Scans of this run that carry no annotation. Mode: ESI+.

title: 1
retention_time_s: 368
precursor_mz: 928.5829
(513.2407, 1%)
(745.5122, 12%)
(841.5386, 1%)
(868.4998, 1%)
(869.4977, 7%)
(869.5279, 4%)
(928.5758, 100%)
END

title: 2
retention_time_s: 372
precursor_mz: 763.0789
(124.9992, 3%)
(184.0719, 72%)
(184.0979, 2%)
(185.0748, 8%)
(186.0802, 4%)
(577.5109, 22%)
(578.5164, 9%)
(622.4827, 12%)
(623.5032, 100%)
(623.5294, 3%)
(739.5456, 3%)
(739.5878, 3%)
END

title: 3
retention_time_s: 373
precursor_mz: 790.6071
(184.0734, 3%)
(605.5493, 38%)
(649.5174, 100%)
(732.5513, 16%)
END

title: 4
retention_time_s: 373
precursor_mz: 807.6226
(86.0983, 4%)
(125.0004, 11%)
(166.0632, 2%)
(184.0730, 100%)
(184.9619, 4%)
(185.0754, 38%)
(496.3390, 3%)
(497.3423, 3%)
(551.3326, 2%)
(624.5051, 3%)
(804.9935, 20%)
END

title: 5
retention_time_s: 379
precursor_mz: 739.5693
(184.0740, 1%)
(556.5049, 14%)
(598.4880, 1%)
(599.4957, 2%)
(624.5036, 2%)
(680.4976, 23%)
(721.5415, 1%)
(739.5662, 100%)
END

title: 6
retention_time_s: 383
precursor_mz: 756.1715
(146.9818, 5%)
(184.0727, 100%)
(571.4769, 6%)
(572.4695, 6%)
(573.4769, 18%)
(601.5043, 4%)
(695.4518, 9%)
(696.4638, 10%)
(697.4526, 9%)
(697.4670, 4%)
(730.5742, 7%)
(732.5525, 36%)
(734.5293, 9%)
(734.5740, 11%)
(735.5950, 7%)
(753.5999, 8%)
(754.1583, 5%)
(754.5354, 15%)
END

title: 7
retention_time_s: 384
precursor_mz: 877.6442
(184.0760, 3%)
(480.3069, 4%)
(605.5519, 11%)
(649.5147, 100%)
(760.5815, 5%)
(790.5338, 93%)
(817.5026, 3%)
(877.6357, 67%)
END

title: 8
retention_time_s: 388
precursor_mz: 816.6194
(184.0731, 2%)
(675.5312, 100%)
(758.5670, 18%)
END

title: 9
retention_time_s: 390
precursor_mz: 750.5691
(184.0729, 3%)
(266.2845, 3%)
(267.2863, 2%)
(279.2700, 2%)
(280.2721, 3%)
(364.2608, 26%)
(365.2654, 31%)
(366.2676, 17%)
(385.2747, 41%)
(386.2778, 77%)
(387.2815, 58%)
(509.2894, 4%)
(510.2903, 4%)
(607.5048, 3%)
(608.5141, 5%)
(609.5215, 100%)
(732.5214, 6%)
(748.1542, 2%)
END

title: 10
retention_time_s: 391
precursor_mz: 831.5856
(184.0729, 14%)
(490.2702, 66%)
(607.5046, 6%)
(626.5261, 8%)
(647.4875, 18%)
(648.5051, 91%)
(730.5128, 10%)
(732.5467, 5%)
(771.4951, 43%)
(772.4943, 100%)
(828.9042, 6%)
END

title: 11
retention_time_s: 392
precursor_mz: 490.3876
(83.0864, 8%)
(100.1135, 67%)
(149.0278, 2%)
(238.0879, 2%)
(432.3835, 5%)
(490.3933, 100%)
END

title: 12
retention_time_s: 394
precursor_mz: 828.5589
(146.9790, 4%)
(184.0718, 3%)
(601.5062, 3%)
(623.5023, 10%)
(643.5810, 5%)
(645.4772, 65%)
(769.4742, 100%)
(769.5724, 3%)
(770.5769, 3%)
END

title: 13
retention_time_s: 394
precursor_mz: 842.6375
(184.0731, 11%)
(657.5702, 4%)
(659.4939, 3%)
(701.5450, 15%)
(783.4899, 3%)
(784.5809, 100%)
(842.6265, 20%)
END

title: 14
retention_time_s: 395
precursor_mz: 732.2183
(125.0005, 4%)
(184.0733, 100%)
(185.0762, 17%)
(714.5953, 5%)
(730.2621, 4%)
END

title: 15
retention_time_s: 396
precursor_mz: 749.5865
(266.2841, 4%)
(267.2881, 3%)
(279.2677, 5%)
(280.2722, 3%)
(364.2605, 48%)
(365.2648, 36%)
(385.2733, 77%)
(386.2768, 100%)
(508.2823, 5%)
(509.2819, 8%)
(607.5069, 3%)
(608.5101, 46%)
(731.5187, 7%)
(747.1390, 3%)
END

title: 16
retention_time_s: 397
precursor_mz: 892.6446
(184.0730, 4%)
(751.5637, 100%)
(834.5932, 42%)
END

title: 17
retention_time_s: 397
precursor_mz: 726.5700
(203.1797, 6%)
(204.1823, 4%)
(266.2825, 5%)
(267.2876, 6%)
(279.2692, 4%)
(280.2725, 4%)
(361.2740, 54%)
(362.2779, 100%)
(363.2792, 75%)
(364.2606, 43%)
(365.2637, 59%)
(366.2666, 33%)
(485.2792, 8%)
(486.2857, 7%)
(583.5067, 6%)
(584.5126, 8%)
(585.5129, 77%)
(708.5197, 11%)
END

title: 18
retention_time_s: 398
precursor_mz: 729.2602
(184.0734, 92%)
(264.2674, 44%)
(265.2742, 11%)
(364.2859, 8%)
(366.2470, 8%)
(367.2795, 8%)
(368.2756, 8%)
(548.5309, 16%)
(549.5312, 22%)
(549.5433, 17%)
(566.5400, 13%)
(588.5388, 7%)
(706.5204, 7%)
(710.5912, 14%)
(710.6055, 16%)
(711.5527, 27%)
(711.5915, 100%)
(711.6339, 37%)
END

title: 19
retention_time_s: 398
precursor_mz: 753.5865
(478.3244, 1%)
(570.5212, 12%)
(610.5252, 4%)
(611.5272, 3%)
(612.5295, 19%)
(694.5091, 21%)
(751.1734, 1%)
(753.5779, 100%)
END

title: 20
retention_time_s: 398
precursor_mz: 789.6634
(184.0733, 42%)
(185.0747, 4%)
(604.5381, 7%)
(606.5004, 4%)
(648.5052, 3%)
(730.4814, 35%)
(731.6039, 100%)
END

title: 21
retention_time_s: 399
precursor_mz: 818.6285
(184.0730, 33%)
(677.5443, 32%)
(731.5999, 7%)
(734.5660, 3%)
(735.5709, 17%)
(760.5809, 100%)
END

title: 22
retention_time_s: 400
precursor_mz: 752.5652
(361.2726, 4%)
(362.2776, 5%)
(363.2833, 3%)
(388.2912, 3%)
(389.2999, 3%)
(390.2745, 2%)
(391.2799, 3%)
(583.5048, 2%)
(609.5252, 8%)
(610.5259, 20%)
(611.5294, 100%)
END

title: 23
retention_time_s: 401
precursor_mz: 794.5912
(184.0732, 6%)
(651.5269, 9%)
(652.5368, 15%)
(653.5406, 100%)
(735.5696, 4%)
(736.5751, 19%)
END

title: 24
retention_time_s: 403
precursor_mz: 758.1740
(125.0000, 3%)
(184.0730, 100%)
(185.0759, 5%)
(552.5085, 2%)
(574.4891, 3%)
(575.4875, 4%)
(698.4773, 5%)
(699.4823, 5%)
(734.5656, 8%)
(735.5668, 4%)
(737.5759, 3%)
(756.1542, 2%)
(756.5480, 9%)
END

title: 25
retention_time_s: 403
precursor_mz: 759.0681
(124.9973, 3%)
(146.9822, 2%)
(184.0724, 100%)
(185.0759, 9%)
(573.4816, 5%)
(574.4839, 2%)
(575.4973, 3%)
(599.4967, 3%)
(697.4607, 3%)
(699.4792, 3%)
(724.4929, 2%)
(734.5740, 23%)
(735.5728, 11%)
(740.6169, 3%)
(756.5499, 22%)
(757.5548, 20%)
(759.0700, 9%)
END

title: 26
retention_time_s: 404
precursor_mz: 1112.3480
(184.0704, 4%)
(184.0779, 3%)
(573.4917, 3%)
(697.4514, 3%)
(697.4742, 8%)
(734.5671, 89%)
(735.5659, 7%)
(740.5897, 3%)
(756.5491, 100%)
(757.5593, 2%)
(757.6037, 2%)
(1012.7717, 2%)
(1112.3405, 75%)
END

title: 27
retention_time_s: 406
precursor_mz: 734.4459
(86.0982, 4%)
(125.0005, 11%)
(166.0629, 2%)
(184.0735, 100%)
(184.8570, 4%)
(184.9627, 7%)
(185.1684, 4%)
(478.3295, 5%)
(496.3397, 8%)
(551.5029, 3%)
(732.2268, 17%)
END

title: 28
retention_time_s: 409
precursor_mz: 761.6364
(86.0977, 4%)
(124.9998, 11%)
(166.0624, 2%)
(184.0724, 100%)
(184.8563, 4%)
(184.9616, 6%)
(185.0747, 39%)
(496.3386, 3%)
(497.3405, 4%)
(578.5193, 3%)
(759.1577, 17%)
END

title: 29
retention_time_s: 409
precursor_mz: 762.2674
(124.9996, 5%)
(184.0726, 100%)
(185.0755, 35%)
(186.0770, 12%)
(760.1522, 6%)
END

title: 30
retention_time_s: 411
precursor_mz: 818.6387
(184.0740, 13%)
(633.5793, 10%)
(677.5474, 43%)
(760.5839, 100%)
END

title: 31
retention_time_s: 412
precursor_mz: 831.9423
(184.0745, 81%)
(367.1883, 26%)
(550.3315, 11%)
(603.5042, 11%)
(603.5553, 9%)
(744.5526, 18%)
(760.5888, 19%)
(788.4474, 71%)
(788.5134, 21%)
(810.5912, 55%)
(811.5968, 100%)
(812.5588, 13%)
(812.6107, 96%)
END

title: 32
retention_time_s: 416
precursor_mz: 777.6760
(184.0737, 100%)
(361.2754, 4%)
(364.2625, 30%)
(365.2625, 16%)
(385.2742, 30%)
(386.2769, 35%)
(388.2930, 5%)
(392.2912, 16%)
(393.2957, 13%)
(413.3033, 52%)
(414.3083, 68%)
(416.2876, 4%)
(537.3138, 7%)
(628.5407, 4%)
(636.5410, 81%)
(759.5449, 7%)
(769.5563, 5%)
(775.0773, 4%)
END

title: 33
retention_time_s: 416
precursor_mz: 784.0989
(146.9819, 5%)
(184.0736, 100%)
(185.0783, 6%)
(479.1930, 5%)
(577.5174, 5%)
(578.5262, 7%)
(600.4963, 19%)
(601.4969, 5%)
(627.5310, 5%)
(724.4821, 8%)
(724.5099, 16%)
(725.4959, 11%)
(734.5753, 5%)
(735.5626, 8%)
(756.5477, 12%)
(757.5375, 8%)
(760.5869, 5%)
(782.5480, 8%)
END

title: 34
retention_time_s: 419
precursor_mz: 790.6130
(164.0074, 5%)
(184.0731, 15%)
(185.0764, 5%)
(186.0771, 5%)
(341.3050, 2%)
(605.5492, 46%)
(627.5366, 7%)
(649.5152, 69%)
(667.5197, 2%)
(747.4897, 32%)
(788.0138, 2%)
(788.0991, 2%)
(790.6069, 100%)
END

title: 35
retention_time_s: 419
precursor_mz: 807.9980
(124.9998, 5%)
(184.0730, 100%)
(185.0776, 14%)
(651.5517, 4%)
(652.5345, 37%)
(665.5458, 4%)
(666.5555, 30%)
(749.5150, 6%)
(749.5848, 8%)
(761.5849, 6%)
(762.5923, 5%)
(763.5957, 3%)
(773.5085, 3%)
(782.5575, 10%)
(783.5728, 6%)
(786.6013, 26%)
(787.5991, 43%)
(788.6073, 20%)
END

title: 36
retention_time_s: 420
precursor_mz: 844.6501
(184.0736, 12%)
(659.5917, 16%)
(703.5627, 5%)
(786.5975, 100%)
(844.6382, 31%)
END

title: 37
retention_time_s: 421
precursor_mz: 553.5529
(252.2684, 4%)
(253.2715, 4%)
(264.2685, 42%)
(265.2719, 43%)
(282.2781, 6%)
(283.2816, 6%)
(505.5168, 3%)
(517.5162, 12%)
(535.5266, 100%)
END

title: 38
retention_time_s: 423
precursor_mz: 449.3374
(59.0635, 64%)
(449.3392, 100%)
END

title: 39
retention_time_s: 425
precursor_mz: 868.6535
(184.0732, 11%)
(683.5948, 5%)
(810.5978, 100%)
(868.6510, 27%)
END

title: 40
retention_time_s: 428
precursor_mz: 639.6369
(88.1143, 44%)
(264.2702, 7%)
(516.5170, 2%)
(534.5247, 20%)
(552.5373, 7%)
(621.5928, 1%)
(639.6394, 100%)
END

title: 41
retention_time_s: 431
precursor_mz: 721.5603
(184.0737, 24%)
(185.0766, 5%)
(579.5347, 8%)
(580.5380, 100%)
END

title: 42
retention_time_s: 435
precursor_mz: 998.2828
(266.9963, 3%)
(281.0491, 5%)
(297.0909, 2%)
(341.0243, 5%)
(353.0290, 1%)
(355.0707, 12%)
(371.1002, 17%)
(429.0833, 11%)
(429.0994, 2%)
(445.1225, 8%)
(503.1073, 7%)
(519.1445, 5%)
(741.1784, 2%)
(940.6721, 2%)
(963.2282, 1%)
(963.2607, 8%)
(981.5909, 2%)
(998.2919, 100%)
END

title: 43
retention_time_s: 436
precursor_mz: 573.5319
(59.0634, 5%)
(123.1155, 1%)
(434.3990, 3%)
(472.4487, 1%)
(500.4438, 14%)
(571.7294, 1%)
(573.5331, 100%)
END

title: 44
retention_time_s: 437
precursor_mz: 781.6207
(388.2917, 3%)
(389.2966, 4%)
(394.2947, 2%)
(598.5514, 18%)
(612.5439, 3%)
(638.5539, 11%)
(639.5635, 15%)
(640.5696, 100%)
(722.5420, 34%)
END

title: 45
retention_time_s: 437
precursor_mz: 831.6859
(184.0705, 15%)
(361.2684, 2%)
(612.5472, 2%)
(744.5909, 100%)
(773.6133, 2%)
(831.6776, 19%)
END

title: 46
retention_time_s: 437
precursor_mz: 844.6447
(184.0736, 11%)
(659.6006, 11%)
(744.5969, 2%)
(761.5530, 2%)
(784.5248, 3%)
(784.5574, 2%)
(786.5951, 100%)
(809.5758, 2%)
(844.6405, 30%)
END

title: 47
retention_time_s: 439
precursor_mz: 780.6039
(387.2893, 20%)
(388.2934, 41%)
(389.2954, 26%)
(392.2933, 11%)
(393.2946, 17%)
(394.3021, 9%)
(511.3006, 2%)
(512.3045, 2%)
(611.5385, 2%)
(637.5483, 6%)
(638.5553, 6%)
(639.5654, 100%)
(762.5610, 2%)
END

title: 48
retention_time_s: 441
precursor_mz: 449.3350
(59.0638, 53%)
(350.3391, 2%)
(449.3347, 100%)
END

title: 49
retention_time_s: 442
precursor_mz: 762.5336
(86.0984, 4%)
(125.0004, 11%)
(166.0625, 2%)
(184.0732, 100%)
(184.8571, 5%)
(184.9620, 7%)
(185.0686, 3%)
(185.1679, 5%)
(478.3288, 3%)
(506.3565, 2%)
(510.3527, 2%)
(524.3691, 6%)
(579.5324, 4%)
(760.1679, 22%)
END

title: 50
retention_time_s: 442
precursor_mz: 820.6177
(184.0736, 14%)
(679.5650, 17%)
(762.5994, 100%)
END

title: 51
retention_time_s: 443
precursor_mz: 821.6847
(184.0738, 14%)
(680.5676, 21%)
(762.5991, 9%)
(763.6037, 100%)
END

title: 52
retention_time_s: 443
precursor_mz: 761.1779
(124.9995, 3%)
(184.0730, 100%)
(185.0757, 9%)
END

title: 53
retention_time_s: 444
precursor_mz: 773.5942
(184.0730, 18%)
(478.3264, 2%)
(579.5267, 3%)
(601.5183, 5%)
(605.5444, 2%)
(631.5629, 3%)
(632.5645, 38%)
(725.5040, 9%)
(762.5946, 65%)
(763.5870, 1%)
(763.6127, 2%)
(764.6065, 2%)
(773.6053, 100%)
END

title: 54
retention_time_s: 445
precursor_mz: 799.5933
(184.0739, 9%)
(627.5274, 5%)
(655.5635, 3%)
(656.5656, 13%)
(657.5728, 15%)
(658.5715, 63%)
(751.5205, 8%)
(788.6075, 61%)
(789.6128, 2%)
(799.5931, 100%)
END

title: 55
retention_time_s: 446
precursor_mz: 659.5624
(211.1472, 2%)
(227.1801, 2%)
(228.1852, 2%)
(239.2383, 2%)
(258.2506, 2%)
(293.2262, 8%)
(294.2300, 7%)
(311.2360, 11%)
(312.2409, 12%)
(313.2737, 100%)
(314.2782, 86%)
(385.2736, 14%)
(386.2768, 19%)
(624.5054, 64%)
(642.5177, 45%)
END

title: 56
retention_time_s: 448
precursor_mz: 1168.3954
(184.0726, 6%)
(751.5106, 2%)
(760.5866, 3%)
(762.5972, 27%)
(763.6003, 30%)
(764.6049, 6%)
(784.5771, 21%)
(785.5850, 26%)
(786.5864, 7%)
(788.5638, 3%)
(788.6066, 17%)
(788.6320, 7%)
(789.6155, 17%)
(790.6160, 4%)
(810.5953, 16%)
(811.5989, 13%)
(812.6042, 4%)
(1168.3823, 100%)
END

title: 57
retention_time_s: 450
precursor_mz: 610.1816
(73.0487, 1%)
(147.0658, 2%)
(221.0844, 9%)
(266.9994, 10%)
(281.0517, 11%)
(311.2581, 2%)
(313.2742, 2%)
(326.9662, 2%)
(337.2755, 2%)
(339.2908, 2%)
(355.0695, 54%)
(371.1021, 2%)
(400.9846, 6%)
(415.0373, 4%)
(489.0569, 2%)
(575.5041, 7%)
(577.1282, 2%)
(610.1841, 100%)
END

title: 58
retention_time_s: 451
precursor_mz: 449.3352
(59.0635, 89%)
(449.3410, 100%)
END

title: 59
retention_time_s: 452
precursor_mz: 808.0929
(184.0728, 18%)
(185.0758, 3%)
(186.0766, 1%)
(504.3442, 12%)
(505.3501, 4%)
(506.2923, 1%)
(506.3594, 10%)
(507.3598, 2%)
(605.5469, 4%)
(606.5519, 2%)
(665.4510, 3%)
(665.9450, 3%)
(666.5873, 4%)
(666.9575, 1%)
(767.4828, 2%)
(788.6168, 5%)
(789.6075, 2%)
(808.0870, 100%)
END

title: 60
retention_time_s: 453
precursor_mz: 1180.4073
(184.0731, 6%)
(725.4974, 3%)
(725.5287, 3%)
(751.5198, 2%)
(752.5093, 2%)
(760.5839, 2%)
(761.5820, 3%)
(762.5997, 27%)
(782.5646, 2%)
(784.5797, 32%)
(785.5680, 4%)
(785.6076, 2%)
(788.6124, 62%)
(789.6234, 13%)
(810.5923, 66%)
(811.5945, 10%)
(1038.2738, 3%)
(1180.3901, 100%)
END

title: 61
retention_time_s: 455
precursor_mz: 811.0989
(146.9827, 13%)
(184.0743, 19%)
(605.5471, 24%)
(606.5505, 6%)
(627.5321, 78%)
(628.5385, 21%)
(751.5240, 100%)
(752.5288, 29%)
(808.0024, 5%)
(809.0023, 3%)
(811.0958, 19%)
END

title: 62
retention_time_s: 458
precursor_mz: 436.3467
(71.0878, 7%)
(88.1157, 2%)
(100.1143, 3%)
(102.1290, 2%)
(121.0283, 5%)
(149.0242, 79%)
(167.0319, 4%)
(167.0437, 8%)
(279.1606, 10%)
(279.1740, 8%)
(353.1821, 9%)
(391.2876, 63%)
(391.3176, 3%)
(401.3306, 3%)
(436.3428, 100%)
END

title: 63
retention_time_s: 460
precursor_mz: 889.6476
(184.0708, 9%)
(605.2884, 3%)
(788.6099, 100%)
(789.6075, 4%)
(790.6165, 3%)
(810.6083, 2%)
(829.5150, 3%)
(845.5687, 3%)
(889.6408, 17%)
END

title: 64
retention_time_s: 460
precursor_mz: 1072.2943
(221.0893, 2%)
(267.0020, 2%)
(341.0158, 5%)
(355.0700, 20%)
(371.1007, 19%)
(429.0727, 3%)
(429.0963, 5%)
(445.1115, 4%)
(445.1288, 2%)
(503.1100, 7%)
(608.3876, 2%)
(663.4493, 6%)
(664.4491, 21%)
(665.4639, 6%)
(681.4918, 5%)
(810.5811, 3%)
(1037.2625, 13%)
(1072.3077, 100%)
END

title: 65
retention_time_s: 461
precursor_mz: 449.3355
(59.0634, 71%)
(350.3435, 2%)
(449.3391, 100%)
END

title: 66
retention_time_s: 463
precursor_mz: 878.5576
(184.0741, 11%)
(371.2233, 2%)
(775.4984, 2%)
(790.6216, 3%)
(791.6214, 9%)
(810.6027, 1%)
(818.5369, 44%)
(842.5405, 1%)
(878.5634, 100%)
END

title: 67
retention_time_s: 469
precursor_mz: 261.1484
(88.1128, 19%)
(98.9774, 100%)
(99.9788, 29%)
(101.9547, 9%)
(140.0048, 29%)
(141.0044, 28%)
(141.0380, 8%)
(141.0598, 11%)
(158.9972, 20%)
(159.0362, 28%)
(159.9972, 25%)
(160.0388, 32%)
(200.0234, 14%)
(201.0582, 23%)
(201.0887, 6%)
(201.1030, 7%)
(201.1296, 12%)
(220.1028, 8%)
END

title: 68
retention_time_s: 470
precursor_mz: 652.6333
(59.0630, 11%)
(88.1126, 1%)
(252.2693, 1%)
(261.1076, 1%)
(262.1118, 1%)
(264.2700, 1%)
(282.2841, 1%)
(292.3019, 1%)
(413.2553, 1%)
(414.2730, 1%)
(535.5316, 1%)
(565.5707, 1%)
(576.5634, 4%)
(576.5893, 1%)
(579.4878, 1%)
(594.5703, 1%)
(634.6316, 1%)
(652.6348, 100%)
END

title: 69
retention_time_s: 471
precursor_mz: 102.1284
(53.0087, 1%)
(57.0728, 1%)
(58.0676, 4%)
(60.0477, 50%)
(60.0847, 43%)
(74.0991, 2%)
(102.1298, 100%)
END

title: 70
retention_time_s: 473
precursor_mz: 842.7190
(184.0730, 100%)
(185.0801, 30%)
(264.2670, 21%)
(604.5930, 28%)
(657.5693, 75%)
(659.6182, 65%)
(757.5389, 45%)
(757.5963, 23%)
(766.6596, 77%)
(782.5405, 20%)
(782.5689, 36%)
(783.5793, 29%)
(783.5986, 35%)
(783.6253, 18%)
(784.5526, 43%)
(784.5871, 78%)
(784.6523, 59%)
(832.6931, 75%)
END

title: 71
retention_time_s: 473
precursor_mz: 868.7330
(146.9816, 1%)
(184.0726, 4%)
(185.0726, 1%)
(459.2071, 2%)
(574.5477, 1%)
(627.5298, 2%)
(630.5972, 3%)
(641.5948, 1%)
(661.6160, 3%)
(683.5944, 2%)
(781.5909, 6%)
(783.5823, 5%)
(792.6580, 5%)
(810.5994, 36%)
(810.6680, 6%)
(824.5728, 3%)
(853.3773, 3%)
(868.7213, 100%)
END

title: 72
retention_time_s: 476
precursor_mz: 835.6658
(184.0729, 6%)
(185.0765, 1%)
(652.5991, 11%)
(748.6172, 2%)
(776.5911, 18%)
(835.6563, 100%)
END

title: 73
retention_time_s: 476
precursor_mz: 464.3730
(59.0668, 2%)
(74.0988, 67%)
(88.1119, 7%)
(102.1324, 3%)
(149.0275, 2%)
(171.1368, 5%)
(207.0305, 1%)
(321.2114, 2%)
(343.0177, 5%)
(413.8012, 3%)
(447.1092, 18%)
(464.3683, 100%)
END

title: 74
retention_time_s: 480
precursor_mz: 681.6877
(88.1127, 4%)
(440.2094, 4%)
(495.2715, 6%)
(496.2703, 13%)
(551.3271, 7%)
(552.3394, 20%)
(576.5747, 2%)
(608.3983, 35%)
(663.4584, 2%)
(664.4109, 2%)
(664.4567, 100%)
END

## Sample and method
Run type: pooled QC
Project: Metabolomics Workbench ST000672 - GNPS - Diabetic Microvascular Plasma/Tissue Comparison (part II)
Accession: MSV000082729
